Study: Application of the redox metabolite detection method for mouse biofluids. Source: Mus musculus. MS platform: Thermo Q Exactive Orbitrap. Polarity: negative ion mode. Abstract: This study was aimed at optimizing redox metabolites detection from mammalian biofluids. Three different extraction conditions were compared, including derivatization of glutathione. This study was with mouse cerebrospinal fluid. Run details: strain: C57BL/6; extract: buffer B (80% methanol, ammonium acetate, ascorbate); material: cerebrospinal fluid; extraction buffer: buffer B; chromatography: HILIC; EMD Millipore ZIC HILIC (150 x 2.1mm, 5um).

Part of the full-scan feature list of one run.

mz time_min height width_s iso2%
424.834 20.18 3.4e4 8 -
388.872 20.18 3.2e4 9 -
93.020 20.18 2.9e4 15 -
96.971 20.18 2.6e4 33 -
241.147 20.18 2.3e4 9 -
149.099 20.18 2.3e4 20 -
352.870 20.18 2.1e4 10 -
494.837 20.18 2.1e4 12 -
151.053 20.18 2.1e4 17 -
664.750 20.18 1.9e4 6 -
127.005 20.18 1.9e4 11 -
224.168 20.18 1.9e4 8 -
472.813 20.20 7.3e4 12 -
363.864 20.20 4.0e4 12 -
405.850 20.20 3.4e4 4 -
450.821 20.20 2.8e4 11 -
425.846 20.20 2.6e4 9 -
684.749 20.20 2.5e4 9 -
140.967 20.20 2.2e4 14 -
328.892 20.20 2.1e4 15 -
294.914 20.20 2.0e4 3 -
312.879 20.20 1.9e4 11 -
368.873 20.20 1.9e4 8 -
538.785 20.22 6.2e4 12 -
322.899 20.22 2.3e4 18 -
432.820 20.23 1.5e5 12 -
366.848 20.23 1.3e5 19 -
594.754 20.23 3.1e4 9 -
240.952 20.23 2.1e4 9 -
278.885 20.23 2.1e4 8 -
284.902 20.23 1.9e4 11 -
510.811 20.23 1.9e4 6 -
466.795 20.23 1.9e4 14 -
368.846 20.23 1.9e4 15 -
371.852 20.25 2.0e4 5 -
188.942 20.25 1.9e5 8 -
140.980 20.25 1.7e5 11 -
206.952 20.25 1.4e5 9 -
117.021 20.25 1.2e5 14 -
110.026 20.25 1.1e5 21 -
120.974 20.25 1.1e5 17 -
184.970 20.25 8.3e4 11 -
206.913 20.25 3.8e4 18 -
660.727 20.25 2.7e4 9 -
145.125 20.25 2.5e4 17 -
207.141 20.25 2.1e4 17 -
326.856 20.28 1.7e5 35 16
222.926 20.28 4.1e4 20 -
194.954 20.28 2.9e4 21 -
224.085 20.28 2.8e4 4 -
410.829 20.28 2.6e4 12 -
450.792 20.28 2.1e4 5 -
440.807 20.28 2.1e4 3 -
221.157 20.28 1.9e4 15 -
448.794 20.30 8.4e4 12 -
80.966 20.30 8.8e4 15 -
676.702 20.30 2.3e4 9 -
93.020 20.30 2.2e4 9 -
183.104 20.30 2.2e4 26 -
504.762 20.32 3.2e4 27 -
488.787 20.33 4.6e4 15 -
74.969 20.33 2.6e4 24 -
159.104 20.33 2.2e4 23 -
111.046 20.33 1.9e4 9 -
282.906 20.35 3.0e4 18 -
128.037 20.35 1.3e5 21 -
76.971 20.35 1.2e5 15 -
168.084 20.35 7.6e4 21 -
166.056 20.35 7.1e4 27 -
554.760 20.35 4.2e4 13 -
570.734 20.35 4.0e4 9 -
262.880 20.35 3.7e4 15 -
239.142 20.35 3.6e4 13 -
384.820 20.35 2.6e4 12 -
360.830 20.35 2.5e4 12 -
426.802 20.35 2.4e4 12 -
129.094 20.38 1.1e5 17 -
156.954 20.38 1.0e5 21 -
128.998 20.38 8.7e4 27 -
93.036 20.38 8.3e4 24 -
344.827 20.38 2.8e4 8 -
250.921 20.38 2.5e4 11 -
610.728 20.38 2.0e4 11 -
165.998 20.38 1.9e4 14 -
138.943 20.40 1.7e5 21 -
90.972 20.40 1.2e5 15 -
105.020 20.40 9.5e4 15 -
95.987 20.40 6.3e4 20 -
238.891 20.40 5.0e4 12 -
94.978 20.40 3.1e4 6 -
278.854 20.40 3.0e4 8 -
162.949 20.40 2.3e4 6 -
294.182 20.40 2.3e4 23 -
200.176 20.40 2.2e4 6 -
149.011 20.40 2.0e4 12 -
466.766 20.40 1.9e4 8 -
250.950 20.42 2.6e4 18 -
320.846 20.42 2.0e4 7 -
382.823 20.43 9.8e4 29 -
464.770 20.43 6.9e4 32 -
294.138 20.43 4.0e4 17 -
238.861 20.43 3.6e4 6 -
74.994 20.43 3.4e4 41 -
156.910 20.43 1.9e4 21 -
220.188 20.45 5.1e4 3 -
118.964 20.45 2.9e4 8 -
222.895 20.45 1.9e4 3 -
482.772 20.45 1.9e4 21 -
115.042 20.48 9.3e4 21 -
448.797 20.48 5.4e4 27 -
278.856 20.48 3.9e4 26 -
400.797 20.48 3.0e4 14 -
570.740 20.48 2.6e4 6 -
350.878 20.48 2.4e4 5 -
228.936 20.48 2.4e4 6 -
328.856 20.48 2.0e4 8 -
336.823 20.48 2.0e4 26 -
342.830 20.50 1.4e5 32 -
76.972 20.50 1.4e5 6 -
90.973 20.50 1.2e5 11 -
120.975 20.50 9.5e4 6 -
398.798 20.50 8.7e4 27 -
105.021 20.50 8.2e4 9 -
99.011 20.50 5.2e4 6 -
139.977 20.50 4.4e4 18 -
520.739 20.50 3.7e4 14 -
292.198 20.50 2.0e4 8 -
167.041 20.50 2.0e4 18 -
414.773 20.53 4.8e4 19 -
602.686 20.55 2.3e4 9 -
536.712 20.55 1.9e4 17 -
118.959 20.55 8.8e4 23 -
154.918 20.55 7.1e4 29 -
198.908 20.55 6.4e4 30 -
220.150 20.55 3.0e4 5 -
220.886 20.55 2.6e4 5 -
358.805 20.58 1.1e5 20 -
480.745 20.58 5.0e4 26 -
149.012 20.58 2.6e4 11 -
496.720 20.58 2.2e4 20 -
87.046 20.60 1.1e5 38 -
95.987 20.60 8.3e4 15 -
262.882 20.60 3.8e4 25 -
466.769 20.60 2.7e4 12 -
278.882 20.60 2.1e4 17 -
211.138 20.60 1.9e4 26 -
238.863 20.62 4.7e4 21 -
276.858 20.63 1.7e5 30 -
292.832 20.63 5.5e4 21 -
360.803 20.63 3.6e4 15 -
320.849 20.63 2.8e4 19 -
314.856 20.63 2.4e4 12 -
298.882 20.65 3.4e4 24 -
374.779 20.65 2.5e4 18 -
162.950 20.65 2.8e4 18 -
103.041 20.65 2.7e4 71 -
134.050 20.68 3.6e4 30 -
216.919 20.68 3.3e4 27 -
192.919 20.68 1.9e4 17 -
586.711 20.70 2.9e4 5 -
118.960 20.70 7.1e4 17 -
344.829 20.70 4.0e4 18 -
442.780 20.70 2.2e4 18 -
482.743 20.70 2.2e4 17 -
172.929 20.70 2.0e4 18 -
101.062 20.76 1.3e5 23 -
115.042 20.76 8.9e4 14 -
153.095 20.76 2.4e4 17 -
348.846 20.76 2.0e4 17 -
408.816 20.76 1.9e4 8 -
110.026 20.78 1.1e5 14 -
93.036 20.78 8.7e4 14 -
129.022 20.78 8.2e4 26 -
99.010 20.78 7.2e4 15 -
88.005 20.78 7.1e4 14 -
384.824 20.78 2.6e4 5 -
159.106 20.78 2.4e4 6 -
127.006 20.78 1.9e4 9 -
74.995 20.81 3.4e4 24 -
360.833 20.83 3.1e4 24 -
376.808 20.83 2.5e4 5 -
172.973 20.86 8.0e4 53 -
166.058 20.86 5.0e4 11 -
93.021 20.86 2.8e4 11 -
220.151 20.86 2.7e4 8 -
90.973 20.91 1.6e5 8 -
76.972 20.91 1.2e5 8 -
237.129 20.91 8.8e4 30 -
120.975 20.93 1.1e5 23 -
